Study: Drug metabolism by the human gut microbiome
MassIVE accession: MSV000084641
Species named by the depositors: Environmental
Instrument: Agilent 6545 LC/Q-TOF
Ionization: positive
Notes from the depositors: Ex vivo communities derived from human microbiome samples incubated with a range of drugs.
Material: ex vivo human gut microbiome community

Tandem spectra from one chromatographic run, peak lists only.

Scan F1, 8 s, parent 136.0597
119.0387:100 119.0481:23

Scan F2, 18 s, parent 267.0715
120.9602:22 135.8929:11 152.1491:100 152.1632:19 223.8301:9 263.1253:20

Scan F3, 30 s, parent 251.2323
107.8005:7 122.2934:23 122.3002:8 150.3268:11 196.2101:100 196.2322:13 211.4294:10 243.9563:6

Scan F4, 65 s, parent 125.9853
100.1207:4 108.9703:100 108.9909:8 108.9984:8 113.9678:26 113.9772:10 123.1118:9

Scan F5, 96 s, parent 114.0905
100.1119:36 100.1222:7 100.1336:1 102.0484:15 114.0917:100

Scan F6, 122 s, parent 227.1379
109.0996:30 111.0886:35 114.0910:83 124.1097:41 132.0374:38 136.1111:100 138.9360:31 153.1399:95 154.1436:35 156.8819:30 156.8881:26 181.0981:37 181.1266:92 227.1357:91

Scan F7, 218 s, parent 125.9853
100.9570:83 100.9674:64 100.9879:18 111.0515:100 111.0588:22

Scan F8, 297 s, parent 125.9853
103.6751:64 112.9399:100 114.5016:43

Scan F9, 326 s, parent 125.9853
112.9535:100 112.9767:6 112.9872:6 116.9288:84

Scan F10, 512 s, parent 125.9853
100.9569:100

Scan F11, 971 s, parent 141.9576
100.9302:51 100.9678:2 101.9311:5 101.9397:1 102.0109:23 102.0249:6 102.0335:1 102.9352:3 103.9177:1 103.9465:3 103.9569:4 104.0081:100 104.0308:2 113.9661:2

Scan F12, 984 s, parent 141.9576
100.9309:42 101.9314:3 101.9517:2 102.0125:13 102.0236:2 103.9528:5 104.0078:100 105.0017:2 113.9677:1 124.0692:2 124.9312:1 140.0458:2

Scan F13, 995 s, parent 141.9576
100.9308:42 100.9383:9 101.9335:4 101.9451:4 102.0028:2 102.0129:11 103.0056:4 103.0128:2 103.9555:7 104.0082:100 104.0297:4
